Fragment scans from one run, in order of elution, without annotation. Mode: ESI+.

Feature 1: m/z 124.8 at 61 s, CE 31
{"masses": [57.3, 67.2, 68.2, 69.1, 79.2, 80.2, 81.2, 82.2, 83.2, 95.4, 96.1, 97.1, 98.3, 106.0, 107.1, 108.2, 109.2, 125.1],
 "heights": [46, 40, 155, 169, 52, 96, 150, 61, 44, 42, 120, 639, 44, 330, 999, 63, 49, 77]}

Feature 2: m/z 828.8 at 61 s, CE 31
{"masses": [361.0, 367.8, 486.8, 593.4, 602.1, 648.7, 649.8, 666.7, 720.5, 810.7],
 "heights": [248, 431, 999, 200, 382, 148, 218, 125, 111, 424]}

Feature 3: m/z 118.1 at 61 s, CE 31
{"masses": [72.1],
 "heights": [999]}

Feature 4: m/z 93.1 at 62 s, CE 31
{"masses": [57.1, 75.2],
 "heights": [84, 999]}

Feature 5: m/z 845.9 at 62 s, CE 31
{"masses": [325.1, 367.4, 484.8, 565.2, 599.4, 612.9, 648.4, 666.8, 682.6, 756.7, 758.6, 828.6],
 "heights": [886, 99, 260, 336, 221, 210, 474, 256, 400, 216, 474, 999]}

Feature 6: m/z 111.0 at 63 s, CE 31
{"masses": [55.2, 65.0, 67.2, 68.5, 69.2, 82.1, 83.2, 84.2, 91.0, 93.1, 94.1, 94.9, 102.7, 111.0],
 "heights": [106, 36, 146, 82, 468, 74, 761, 40, 45, 999, 39, 44, 36, 130]}

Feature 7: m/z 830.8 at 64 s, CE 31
{"masses": [324.9, 325.9, 342.3, 450.7, 486.0, 486.7, 487.8, 504.7, 648.2, 648.9, 649.9, 666.1, 666.8, 667.9, 810.1, 810.8, 811.8],
 "heights": [449, 22, 21, 25, 295, 999, 112, 106, 328, 720, 96, 30, 254, 58, 116, 764, 67]}

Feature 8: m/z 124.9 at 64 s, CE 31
{"masses": [68.2, 69.1, 79.1, 81.2, 82.2, 83.2, 95.5, 96.2, 97.1, 98.1, 106.1, 107.2, 108.1, 125.1],
 "heights": [128, 79, 69, 100, 80, 52, 39, 93, 337, 30, 152, 999, 70, 43]}

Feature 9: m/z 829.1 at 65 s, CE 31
{"masses": [325.0, 486.0, 486.8, 504.4, 648.6, 666.0, 667.0, 793.0, 810.8],
 "heights": [624, 107, 999, 59, 611, 35, 135, 25, 546]}

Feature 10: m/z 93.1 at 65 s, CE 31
{"masses": [57.2, 75.1],
 "heights": [105, 999]}

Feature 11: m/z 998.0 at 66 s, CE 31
{"masses": [324.9, 450.8, 486.1, 486.8, 504.7, 648.0, 648.7, 666.2, 666.8, 810.8, 828.6],
 "heights": [671, 24, 320, 999, 33, 113, 628, 30, 114, 186, 90]}

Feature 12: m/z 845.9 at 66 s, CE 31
{"masses": [325.2, 476.8, 648.7, 650.8, 669.0, 672.2, 673.9, 677.1],
 "heights": [861, 917, 576, 291, 999, 467, 258, 617]}

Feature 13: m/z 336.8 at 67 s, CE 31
{"masses": [169.2],
 "heights": [999]}

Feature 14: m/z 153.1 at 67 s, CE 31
{"masses": [107.2, 136.2],
 "heights": [194, 999]}

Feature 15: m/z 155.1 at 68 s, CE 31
{"masses": [107.1, 108.1, 109.1, 136.2, 137.1, 138.1],
 "heights": [83, 305, 297, 87, 999, 973]}

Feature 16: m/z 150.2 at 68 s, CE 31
{"masses": [104.1, 133.1],
 "heights": [315, 999]}

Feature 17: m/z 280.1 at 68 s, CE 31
{"masses": [262.2],
 "heights": [999]}

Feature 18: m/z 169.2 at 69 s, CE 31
{"masses": [123.0, 124.2, 126.0, 141.0, 142.1, 151.1, 152.0, 153.1, 169.1],
 "heights": [24, 69, 61, 999, 50, 149, 268, 31, 23]}

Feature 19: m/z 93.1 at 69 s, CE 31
{"masses": [57.1, 75.1],
 "heights": [107, 999]}

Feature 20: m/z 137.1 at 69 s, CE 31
{"masses": [64.4, 65.1, 72.6, 73.2, 80.9, 85.1, 90.2, 91.1, 93.2, 95.1, 100.1, 101.2, 108.1, 109.1, 119.0, 137.1],
 "heights": [34, 123, 21, 77, 52, 34, 123, 58, 46, 93, 32, 26, 99, 40, 999, 646]}

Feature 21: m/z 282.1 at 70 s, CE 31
{"masses": [150.1, 263.1, 264.1],
 "heights": [910, 999, 173]}

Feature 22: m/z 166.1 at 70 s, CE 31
{"masses": [120.1, 131.2, 148.9],
 "heights": [29, 28, 999]}

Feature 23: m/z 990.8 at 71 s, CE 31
{"masses": [486.9, 648.7, 664.9],
 "heights": [526, 999, 949]}

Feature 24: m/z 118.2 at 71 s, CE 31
{"masses": [72.1],
 "heights": [999]}

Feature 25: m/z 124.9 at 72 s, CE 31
{"masses": [57.1, 67.2, 68.1, 69.1, 79.1, 81.2, 82.3, 83.2, 96.4, 97.1, 106.1, 107.0, 108.1, 125.2],
 "heights": [32, 27, 94, 129, 59, 169, 76, 40, 133, 307, 125, 999, 94, 61]}

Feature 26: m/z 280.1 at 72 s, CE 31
{"masses": [262.1],
 "heights": [999]}

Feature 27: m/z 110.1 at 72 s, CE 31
{"masses": [54.2, 55.3, 67.2, 68.1, 81.1, 82.1, 83.1, 91.1, 93.1, 94.0, 94.8],
 "heights": [23, 37, 566, 275, 460, 300, 157, 59, 999, 68, 73]}

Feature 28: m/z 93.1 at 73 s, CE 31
{"masses": [57.1, 75.1],
 "heights": [72, 999]}

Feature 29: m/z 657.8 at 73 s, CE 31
{"masses": [368.2, 378.3, 389.8, 454.3, 465.5, 483.2, 527.2, 530.5, 567.6, 576.3, 577.4, 578.9, 599.9, 623.0, 638.4, 640.0, 640.9, 649.0],
 "heights": [213, 255, 999, 133, 191, 162, 324, 204, 179, 146, 128, 164, 283, 138, 140, 181, 318, 437]}

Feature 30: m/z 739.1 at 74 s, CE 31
{"masses": [215.1, 307.3, 308.2, 309.0, 444.2, 448.8, 501.1, 510.4, 574.2, 576.4, 577.4, 589.4, 608.1, 689.2, 690.2, 720.4, 723.4, 728.9],
 "heights": [93, 178, 460, 165, 133, 121, 120, 121, 108, 999, 109, 326, 473, 231, 470, 708, 134, 151]}

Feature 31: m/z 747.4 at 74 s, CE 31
{"masses": [316.4, 461.2, 486.3, 505.4, 506.4, 567.1, 654.2, 693.5, 728.4],
 "heights": [213, 129, 221, 80, 999, 410, 678, 330, 240]}

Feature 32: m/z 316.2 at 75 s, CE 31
{"masses": [119.1, 137.1, 154.0, 298.1],
 "heights": [32, 999, 893, 124]}

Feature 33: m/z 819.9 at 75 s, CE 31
{"masses": [316.5, 485.2, 490.1, 565.8, 596.8, 646.7, 648.4, 655.0, 656.0, 657.3, 658.3, 677.7, 693.1, 728.2, 728.8, 737.4, 757.5, 764.9],
 "heights": [225, 170, 199, 935, 403, 206, 221, 321, 316, 403, 999, 408, 303, 866, 401, 485, 727, 498]}

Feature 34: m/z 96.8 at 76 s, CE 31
{"masses": [55.1, 67.3, 68.2, 69.1, 70.0, 76.2, 79.1, 88.2, 97.1],
 "heights": [574, 30, 25, 945, 41, 76, 999, 77, 165]}

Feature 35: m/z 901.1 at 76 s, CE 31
{"masses": [320.2, 427.4, 482.1, 486.3, 600.6, 649.1, 745.3, 754.3, 767.0, 770.3, 810.4, 818.6, 840.9, 883.1],
 "heights": [763, 553, 450, 283, 258, 425, 659, 651, 393, 370, 760, 859, 999, 401]}

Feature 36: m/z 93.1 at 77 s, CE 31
{"masses": [57.1, 75.0],
 "heights": [113, 999]}

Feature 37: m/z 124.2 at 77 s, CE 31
{"masses": [107.1],
 "heights": [999]}

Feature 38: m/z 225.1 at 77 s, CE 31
{"masses": [208.0],
 "heights": [999]}

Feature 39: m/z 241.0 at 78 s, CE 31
{"masses": [84.1, 98.1, 126.0, 128.1, 144.1, 158.2, 168.2, 196.1, 197.1, 213.2, 223.0, 224.0, 241.3],
 "heights": [221, 35, 23, 305, 158, 20, 38, 999, 52, 66, 31, 48, 50]}

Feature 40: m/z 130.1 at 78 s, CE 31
{"masses": [84.0, 102.1],
 "heights": [999, 23]}

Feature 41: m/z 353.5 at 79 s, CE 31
{"masses": [110.1, 130.2, 156.1, 225.3, 238.2, 251.4, 264.2, 282.3, 294.2, 308.0, 318.1, 319.2, 335.2, 336.2, 337.2, 338.7, 343.6, 346.0],
 "heights": [223, 89, 999, 213, 127, 85, 75, 504, 119, 305, 159, 84, 351, 466, 121, 84, 89, 82]}

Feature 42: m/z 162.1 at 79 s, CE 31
{"masses": [102.1, 113.3, 115.0, 116.1, 117.1, 118.1, 120.1, 126.1, 130.0, 132.2, 133.4, 134.1, 143.1, 144.1, 145.2, 162.2],
 "heights": [37, 34, 33, 39, 99, 50, 150, 23, 30, 33, 71, 139, 109, 999, 201, 88]}

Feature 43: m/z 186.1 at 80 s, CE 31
{"masses": [140.2, 168.4, 169.1],
 "heights": [237, 99, 999]}

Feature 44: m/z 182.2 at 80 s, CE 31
{"masses": [136.1, 165.1, 166.0],
 "heights": [260, 999, 49]}

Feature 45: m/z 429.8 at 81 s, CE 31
{"masses": [169.0, 186.1, 255.3, 256.1, 293.5, 294.1, 315.8, 327.4, 341.0, 342.1, 347.0, 357.4, 385.5, 410.2, 411.2, 412.1, 413.1, 418.7],
 "heights": [57, 999, 52, 93, 61, 78, 81, 53, 423, 70, 52, 60, 59, 53, 144, 116, 296, 73]}

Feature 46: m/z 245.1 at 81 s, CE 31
{"masses": [113.1, 115.1, 139.1, 141.1, 157.2, 158.1, 175.2, 183.1, 200.1, 203.2, 227.1, 228.1, 229.2],
 "heights": [999, 76, 35, 50, 150, 300, 59, 26, 125, 83, 59, 211, 22]}

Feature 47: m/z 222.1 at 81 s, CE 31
{"masses": [176.1, 177.1],
 "heights": [999, 101]}

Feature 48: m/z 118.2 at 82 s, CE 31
{"masses": [58.1, 72.1, 76.2, 100.1],
 "heights": [26, 206, 37, 999]}

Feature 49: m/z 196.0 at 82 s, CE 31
{"masses": [163.9, 178.0, 179.1, 196.0],
 "heights": [44, 999, 34, 303]}

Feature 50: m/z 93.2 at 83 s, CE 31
{"masses": [57.1, 75.0],
 "heights": [121, 999]}

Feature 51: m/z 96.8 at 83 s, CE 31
{"masses": [55.1, 67.2, 68.2, 69.2, 79.1, 97.0],
 "heights": [519, 73, 90, 999, 619, 178]}

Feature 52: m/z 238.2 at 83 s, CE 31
{"masses": [178.2, 192.1, 194.1, 195.2, 202.2, 220.1, 221.2],
 "heights": [46, 82, 261, 25, 25, 999, 107]}

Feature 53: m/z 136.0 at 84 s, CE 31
{"masses": [89.2, 107.2, 119.1],
 "heights": [33, 29, 999]}

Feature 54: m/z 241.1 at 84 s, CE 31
{"masses": [84.1, 98.2, 128.1, 144.1, 158.2, 168.1, 196.1, 197.1, 213.2, 222.1, 223.1, 241.2],
 "heights": [230, 33, 305, 153, 25, 45, 999, 104, 64, 62, 27, 59]}

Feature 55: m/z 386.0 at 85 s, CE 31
{"masses": [134.1, 137.1, 232.1, 250.0],
 "heights": [71, 20, 27, 999]}

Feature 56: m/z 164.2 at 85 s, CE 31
{"masses": [89.1, 107.1, 108.1, 118.1, 119.1, 121.1, 131.9, 133.4, 134.1, 135.1, 136.1, 137.1, 145.1, 146.1, 147.1, 149.1, 150.1, 164.2],
 "heights": [174, 491, 53, 244, 81, 53, 999, 158, 429, 72, 83, 288, 100, 166, 98, 68, 61, 261]}

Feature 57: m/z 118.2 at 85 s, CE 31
{"masses": [72.1, 100.1],
 "heights": [999, 165]}

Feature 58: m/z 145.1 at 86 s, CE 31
{"masses": [85.1, 86.1, 99.1, 103.2, 126.2, 127.1],
 "heights": [999, 66, 30, 47, 24, 453]}

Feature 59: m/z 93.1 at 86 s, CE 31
{"masses": [57.1, 75.0],
 "heights": [129, 999]}

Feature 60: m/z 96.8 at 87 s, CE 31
{"masses": [55.2, 67.3, 68.2, 69.1, 76.1, 79.2, 97.0],
 "heights": [450, 46, 48, 999, 27, 907, 119]}

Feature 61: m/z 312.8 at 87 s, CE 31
{"masses": [101.2, 127.1, 145.0, 173.0, 174.1, 220.2, 249.0, 267.3, 279.3, 287.7, 291.2, 291.8, 293.7, 294.9, 297.1, 300.8, 301.8, 306.5],
 "heights": [48, 513, 239, 756, 48, 62, 71, 47, 90, 309, 154, 91, 436, 254, 112, 999, 40, 95]}

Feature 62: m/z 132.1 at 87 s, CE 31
{"masses": [86.1],
 "heights": [999]}

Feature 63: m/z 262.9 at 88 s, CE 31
{"masses": [86.2, 131.1, 132.2, 173.0, 174.1, 187.0, 188.1, 189.1, 213.1, 216.0, 217.0, 226.0, 230.9, 234.1, 235.2, 236.2, 243.9, 245.1],
 "heights": [41, 27, 999, 117, 34, 108, 50, 26, 29, 153, 64, 24, 347, 38, 24, 34, 238, 158]}

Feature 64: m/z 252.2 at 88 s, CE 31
{"masses": [130.1, 136.1, 137.2, 162.1, 163.1, 188.2, 192.1, 193.2, 206.1, 207.2, 220.7, 229.2, 234.1, 235.1, 237.2, 243.5, 244.1],
 "heights": [77, 405, 27, 349, 28, 72, 143, 27, 569, 56, 192, 981, 999, 116, 20, 177, 27]}

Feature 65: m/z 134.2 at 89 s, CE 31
{"masses": [86.1, 87.1, 88.1],
 "heights": [677, 999, 140]}

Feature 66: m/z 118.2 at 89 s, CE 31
{"masses": [72.1, 100.1],
 "heights": [999, 64]}

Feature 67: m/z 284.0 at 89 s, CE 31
{"masses": [152.2],
 "heights": [999]}

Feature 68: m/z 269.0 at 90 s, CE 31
{"masses": [137.2],
 "heights": [999]}

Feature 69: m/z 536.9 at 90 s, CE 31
{"masses": [268.9, 401.0, 404.8],
 "heights": [999, 31, 26]}

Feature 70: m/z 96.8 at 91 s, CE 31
{"masses": [54.9, 69.2],
 "heights": [999, 591]}

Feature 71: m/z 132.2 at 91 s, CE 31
{"masses": [86.1],
 "heights": [999]}

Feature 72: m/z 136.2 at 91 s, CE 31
{"masses": [89.1, 90.1],
 "heights": [999, 144]}

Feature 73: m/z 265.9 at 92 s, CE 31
{"masses": [122.1, 132.2, 135.1, 176.0, 190.0, 191.0, 192.1, 218.9, 220.2, 222.1, 233.9, 237.0, 243.2, 247.1, 248.1, 249.1, 251.0, 266.2],
 "heights": [47, 379, 192, 180, 109, 999, 129, 202, 83, 75, 298, 64, 57, 191, 91, 44, 533, 45]}

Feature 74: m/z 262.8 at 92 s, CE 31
{"masses": [131.2, 132.1, 172.9, 174.2, 187.1, 188.0, 189.1, 216.0, 217.1, 219.1, 230.3, 231.0, 234.1, 243.9, 245.1, 246.2, 249.0, 253.2],
 "heights": [106, 349, 299, 136, 280, 112, 89, 999, 268, 115, 98, 499, 157, 344, 285, 110, 96, 96]}

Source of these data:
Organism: Rattus norvegicus
MS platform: Thermo Q Exactive Orbitrap
Study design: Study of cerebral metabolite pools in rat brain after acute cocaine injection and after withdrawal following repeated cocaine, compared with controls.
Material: brain tissue
Method: positive mode, reversed phase C18-PFP
Sample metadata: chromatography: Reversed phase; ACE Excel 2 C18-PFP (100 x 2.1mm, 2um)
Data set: Cocaine administration and withdrawal
